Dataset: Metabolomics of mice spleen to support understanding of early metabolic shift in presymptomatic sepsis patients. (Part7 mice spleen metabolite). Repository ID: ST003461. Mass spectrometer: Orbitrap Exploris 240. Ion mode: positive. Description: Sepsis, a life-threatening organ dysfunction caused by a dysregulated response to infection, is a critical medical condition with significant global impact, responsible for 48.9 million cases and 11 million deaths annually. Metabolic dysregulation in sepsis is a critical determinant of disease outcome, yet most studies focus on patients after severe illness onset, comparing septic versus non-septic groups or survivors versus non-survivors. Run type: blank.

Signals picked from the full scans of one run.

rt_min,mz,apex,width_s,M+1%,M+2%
4.19,471.795,3.2e4,14,-,-
4.19,279.884,2.8e4,16,-,-
4.19,98.980,2.5e4,60,-,-
4.19,489.806,2.1e4,12,-,-
4.19,505.830,2.1e4,29,-,-
4.19,465.806,2.0e4,36,-,-
4.20,484.828,1.4e5,39,18,11
4.20,363.790,8.2e4,79,-,-
4.20,467.801,8.1e4,39,-,-
4.20,482.834,4.8e4,15,-,-
4.20,466.818,3.2e4,17,-,-
4.20,408.787,2.4e4,18,-,-
4.20,104.951,2.2e4,45,-,-
4.20,509.720,2.1e4,44,-,-
4.20,365.106,2.0e4,11,-,-
4.20,180.087,1.9e4,26,-,-
4.21,84.044,1.9e5,22,7,-
4.21,381.800,6.5e4,61,-,-
4.21,488.822,4.9e4,16,-,-
4.21,583.745,2.3e4,25,-,-
4.21,468.818,1.8e4,11,-,-
4.22,240.123,2.7e4,18,-,-
4.22,425.814,2.6e4,13,-,-
4.22,267.885,2.4e4,93,-,-
4.22,223.110,1.8e4,8,-,-
4.22,487.838,1.8e4,17,-,-
4.23,125.032,2.8e4,14,-,-
4.23,372.257,2.6e4,224,-,-
4.24,74.096,3.8e5,13,-,-
4.24,257.247,1.3e5,297,-,-
4.24,88.968,3.4e4,6,-,-
4.24,127.073,2.2e4,19,-,-
4.24,166.988,2.2e4,68,-,-
4.24,445.798,2.0e4,12,-,-
4.24,200.184,1.8e4,140,-,-
4.24,354.769,1.8e4,14,-,-
4.26,148.977,1.9e5,81,-,-
4.26,313.310,1.6e5,330,-,-
4.26,254.139,1.0e5,6,16,-
4.27,118.966,1.8e5,48,-,-
4.27,103.050,8.6e4,15,-,-
4.27,295.891,6.4e4,81,-,-
4.27,426.798,1.9e4,27,-,-
4.28,119.959,1.7e5,137,-,-
4.28,137.046,1.4e5,3,-,-
4.28,485.811,8.3e4,84,-,-
4.28,102.055,4.8e4,341,-,-
4.28,178.123,4.3e4,8,-,-
4.28,365.790,2.5e4,51,-,-
4.28,383.801,2.1e4,37,-,-
4.28,328.321,1.9e4,68,-,-
4.29,324.053,4.2e4,7,-,-
4.29,120.058,3.1e4,7,-,-
4.29,76.039,1.9e4,39,-,-
4.30,279.055,3.7e4,7,-,-
4.30,165.055,3.4e4,8,-,-
4.30,124.039,3.3e4,172,-,-
4.30,102.972,3.3e4,21,-,-
4.30,281.247,2.0e4,97,-,-
4.30,219.982,2.0e4,4,-,-
4.30,167.082,1.8e4,24,-,-
4.30,115.039,1.8e4,27,-,-
4.31,142.098,3.0e4,14,-,-
4.31,130.965,2.4e4,12,-,-
4.31,216.098,2.0e4,8,-,-
4.32,190.077,4.1e4,10,-,-
4.32,115.087,2.0e4,68,-,-
4.32,253.860,2.0e4,47,-,-
4.34,93.055,5.2e4,14,-,-
4.34,101.107,3.4e4,14,-,-
4.34,163.112,2.1e4,106,-,-
4.34,111.117,2.1e4,10,-,-
4.34,141.066,1.8e4,90,-,-
4.35,119.086,2.6e4,244,-,-
4.35,190.988,2.4e4,80,-,-
4.35,255.098,2.0e4,6,-,-
4.37,75.044,9.4e4,16,-,-
4.37,119.070,6.8e4,13,-,-
4.37,184.118,5.7e4,11,-,-
4.37,205.047,3.4e4,12,-,-
4.38,100.039,2.6e4,97,-,-
4.41,227.201,1.7e4,8,-,-
4.42,134.081,3.8e4,68,-,-
4.43,150.091,4.4e4,8,-,-
4.44,192.972,3.8e4,160,-,-
4.46,225.126,2.2e4,6,-,-
4.46,432.820,2.2e4,50,-,-
4.47,114.066,6.5e4,110,-,-
4.48,192.159,2.8e4,12,-,-
4.48,87.055,2.0e4,29,-,-
4.49,260.878,3.5e4,48,-,-
4.54,511.200,6.5e4,2,-,-
4.54,513.678,4.3e4,2,-,-
4.54,277.881,3.0e4,80,-,-
4.54,206.121,2.5e4,17,-,-
4.54,483.816,2.0e4,53,-,-
4.54,251.147,1.9e4,4,-,-
4.55,130.050,4.0e4,53,-,-
4.55,142.050,2.1e4,54,-,-
4.57,431.819,8.9e4,77,-,-
4.58,466.723,2.0e4,213,-,-
4.58,225.126,1.9e4,10,-,-
4.58,430.823,1.8e4,26,-,-
4.59,170.081,2.3e5,4,-,-
4.59,152.071,7.4e4,31,-,-
4.59,268.154,4.5e4,9,-,-
4.59,102.972,2.9e4,27,-,-
4.59,143.082,2.4e4,91,-,-
4.60,241.128,3.3e4,16,-,-
4.60,366.798,2.2e4,199,-,-
4.61,267.896,2.2e4,69,-,-
4.63,152.057,7.3e4,22,-,-
4.63,109.076,3.2e4,39,-,-
4.64,112.051,1.3e5,13,-,-
4.64,150.055,4.1e4,33,-,-
4.67,89.964,3.8e5,53,-,-
4.67,202.180,2.7e5,9,12,-
4.67,210.112,1.9e5,9,13,-
4.68,136.062,1.5e5,45,-,-
4.68,189.978,1.7e4,7,-,-
4.70,103.979,5.0e4,114,-,-
4.70,124.097,4.7e4,10,-,-
4.70,156.113,2.6e4,11,-,-
4.70,76.076,1.8e4,12,-,-
4.71,216.086,3.4e4,88,-,-
4.71,155.107,2.0e4,51,-,-
4.72,252.123,1.8e5,9,14,-
4.72,159.013,1.1e5,116,-,-
4.72,94.065,4.2e4,6,-,-
4.72,129.052,3.3e4,12,-,-
4.72,282.170,3.0e4,12,-,-
4.73,250.144,1.7e5,8,16,-
4.73,110.096,2.4e4,24,-,-
4.73,166.107,2.0e4,27,-,-
4.74,163.061,3.6e4,9,-,-
4.74,431.778,3.3e4,82,-,-
4.74,263.110,2.5e4,14,-,-
4.74,130.965,2.1e4,16,-,-
4.76,89.071,7.6e4,171,-,-
4.76,135.044,6.1e4,8,-,-
4.76,121.040,4.8e4,17,-,-
4.76,132.066,3.0e4,155,-,-
4.76,195.115,3.0e4,9,-,-
4.77,158.154,1.5e5,14,10,-
4.77,172.170,7.2e4,9,-,-
4.77,235.119,1.9e4,10,-,-
4.77,297.242,1.8e4,26,-,-
4.78,266.139,4.6e4,16,-,-
4.78,149.023,2.5e4,63,-,-
4.79,139.050,9.3e4,20,-,-
4.79,123.092,9.0e4,23,-,-
4.79,129.102,2.1e4,62,-,-
4.79,272.258,2.1e4,63,-,-
4.80,264.123,3.6e4,11,-,-
4.80,71.086,2.6e4,244,-,-
4.80,429.824,2.6e4,76,-,-
4.80,238.165,2.2e4,4,-,-
4.80,269.211,2.1e4,244,-,-
4.80,171.085,2.1e4,9,-,-
4.80,160.097,2.1e4,40,-,-
4.80,93.055,1.8e4,44,-,-
4.80,151.061,1.8e4,45,-,-
4.80,170.118,1.8e4,15,-,-
4.81,166.123,1.9e4,18,-,-
4.83,236.128,3.5e5,11,13,-
4.83,258.901,2.0e4,63,-,-
4.84,212.113,3.0e4,29,-,-
4.85,192.087,5.5e4,10,-,-
4.85,433.818,2.0e4,58,-,-
4.86,177.076,7.9e4,19,-,-
4.86,114.066,7.7e4,18,-,-
4.87,217.068,9.2e4,19,-,-
4.87,218.139,2.9e4,8,-,-
4.87,163.123,2.7e4,9,-,-
4.87,164.107,2.0e4,7,-,-
4.87,420.788,1.8e4,24,-,-
4.89,224.142,1.9e4,9,-,-
4.90,99.055,1.7e4,42,-,-
4.90,172.133,1.7e4,68,-,-
4.91,160.108,4.2e4,10,-,-
4.91,135.065,2.3e4,22,-,-
4.91,129.054,1.9e4,11,-,-
4.91,262.144,1.8e4,6,-,-
4.92,117.055,1.3e5,22,-,-
4.93,238.144,2.8e5,15,-,-
4.93,155.082,2.2e4,48,-,-
4.93,230.890,1.9e4,11,-,-
4.95,74.060,2.5e5,69,-,-
4.95,157.047,2.3e4,21,-,-
4.95,97.065,1.9e4,8,-,-
4.96,181.107,3.8e4,15,-,-
4.96,280.154,2.5e4,25,-,-
4.97,178.123,1.3e5,10,11,-
4.98,168.102,4.2e4,9,-,-
4.98,166.072,2.7e4,17,-,-
4.98,170.118,1.9e4,7,-,-
4.98,332.860,1.9e4,32,-,-
5.00,210.149,2.0e4,8,-,-
5.01,248.901,4.7e4,86,-,-
5.01,98.060,3.6e4,128,-,-
